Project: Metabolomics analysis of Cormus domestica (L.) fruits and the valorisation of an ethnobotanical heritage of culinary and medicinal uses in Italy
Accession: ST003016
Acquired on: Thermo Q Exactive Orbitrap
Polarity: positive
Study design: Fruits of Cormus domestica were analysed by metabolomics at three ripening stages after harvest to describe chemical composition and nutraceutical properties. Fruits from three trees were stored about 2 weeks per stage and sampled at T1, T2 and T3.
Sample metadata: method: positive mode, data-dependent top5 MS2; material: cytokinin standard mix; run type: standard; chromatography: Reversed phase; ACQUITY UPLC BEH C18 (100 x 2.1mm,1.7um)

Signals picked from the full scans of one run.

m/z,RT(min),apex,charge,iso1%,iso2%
117.9891,1.69,1.2e5,-,-,-
119.9867,1.69,1.2e5,-,-,-
140.0341,1.69,1.1e5,-,-,-
155.1429,1.69,1.0e5,-,-,-
181.0831,1.69,1.0e5,-,-,-
143.0337,1.71,1.3e6,-,-,-
123.0552,1.71,1.1e6,-,-,-
139.0388,1.71,5.2e5,-,-,-
119.9751,1.71,2.1e5,-,-,-
247.0124,1.71,1.5e5,-,-,-
139.0501,1.71,1.4e5,-,-,-
124.0756,1.71,1.2e5,-,-,-
154.9555,1.71,1.2e5,-,-,-
226.1283,1.71,1.0e5,-,-,-
71.0490,1.71,9.6e4,-,-,-
195.1129,1.72,1.2e5,-,-,-
117.9456,1.72,1.1e5,-,-,-
173.9922,1.73,1.8e5,-,-,-
142.9663,1.73,1.3e5,-,-,-
173.9806,1.73,1.2e5,-,-,-
180.0337,1.75,1.4e5,-,-,-
164.0633,1.75,1.0e5,-,-,-
165.0243,1.76,1.2e5,-,-,-
149.9403,1.76,1.1e5,-,-,-
143.0338,1.78,1.2e6,-,-,-
133.0647,1.78,1.4e5,-,-,-
119.0338,1.78,1.3e5,-,-,-
175.9766,1.78,1.2e5,-,-,-
215.1640,1.78,1.2e5,-,-,-
196.0082,1.78,1.2e5,-,-,-
235.2054,1.78,1.2e5,-,-,-
135.0231,1.78,1.1e5,-,-,-
115.0501,1.79,1.4e5,-,-,-
158.1174,1.79,1.3e5,-,-,-
284.9999,1.79,1.2e5,-,-,-
159.1015,1.79,1.1e5,-,-,-
258.2507,1.79,1.0e5,-,-,-
125.0024,1.80,1.9e5,-,-,-
246.1316,1.80,1.0e5,-,-,-
153.0546,1.82,4.6e5,-,-,-
154.0496,1.82,1.4e5,-,-,-
299.2580,1.82,1.4e5,-,-,-
99.9690,1.82,1.4e5,-,-,-
165.0547,1.82,1.1e5,-,-,-
112.0756,1.82,9.5e4,-,-,-
163.0753,1.83,1.4e5,-,-,-
195.0987,1.83,1.3e5,-,-,-
284.2947,1.83,1.2e5,-,-,-
88.9524,1.83,1.1e5,-,-,-
181.1334,1.83,1.1e5,-,-,-
220.0603,1.84,1.7e5,-,-,-
143.0814,1.84,1.1e5,-,-,-
148.9756,1.86,1.1e6,-,-,-
243.2317,1.86,1.6e5,-,-,-
272.2663,1.86,1.4e5,-,-,-
97.0396,1.86,1.3e5,-,-,-
181.0328,1.86,1.2e5,-,-,-
157.0970,1.86,1.2e5,-,-,-
275.2581,1.86,1.1e5,-,-,-
108.0443,1.86,1.1e5,-,-,-
194.9748,1.86,1.1e5,-,-,-
109.9586,1.87,1.3e5,-,-,-
204.0866,1.87,1.2e5,-,-,-
145.0260,1.87,8.9e4,-,-,-
142.9662,1.89,1.1e5,-,-,-
116.9661,1.89,1.1e5,-,-,-
86.9526,1.89,9.8e4,-,-,-
142.9604,1.90,1.4e5,-,-,-
235.2054,1.90,1.1e5,-,-,-
99.0803,1.91,9.7e5,-,-,-
135.0231,1.91,1.4e5,-,-,-
103.0753,1.91,1.4e5,-,-,-
195.0262,1.91,1.1e5,-,-,-
113.0960,1.93,1.4e5,-,-,-
170.1173,1.93,1.2e5,-,-,-
117.9711,1.93,1.1e5,-,-,-
222.9746,1.94,1.2e5,-,-,-
157.0479,1.95,1.7e5,-,-,-
175.9766,1.95,1.3e5,-,-,-
107.9503,1.95,1.1e5,-,-,-
191.0549,1.95,1.0e5,-,-,-
143.0338,1.97,1.1e6,-,-,-
245.9487,1.97,1.1e5,-,-,-
210.1124,1.97,1.1e5,-,-,-
148.9757,1.99,1.2e6,-,-,-
437.3454,1.99,1.3e5,-,-,-
167.1178,1.99,1.3e5,-,-,-
160.0967,1.99,1.3e5,-,-,-
251.1852,1.99,1.2e5,-,-,-
195.1129,1.99,1.2e5,-,-,-
149.9403,1.99,9.9e4,-,-,-
126.9367,2.01,4.0e5,-,-,-
231.0838,2.01,1.2e5,-,-,-
83.0854,2.01,1.1e5,-,-,-
155.1429,2.01,9.7e4,-,-,-
141.9208,2.02,1.7e5,-,-,-
146.9612,2.02,1.2e5,-,-,-
297.0824,2.04,2.2e5,-,-,-
97.0396,2.04,1.1e5,-,-,-
197.1535,2.05,1.1e5,-,-,-
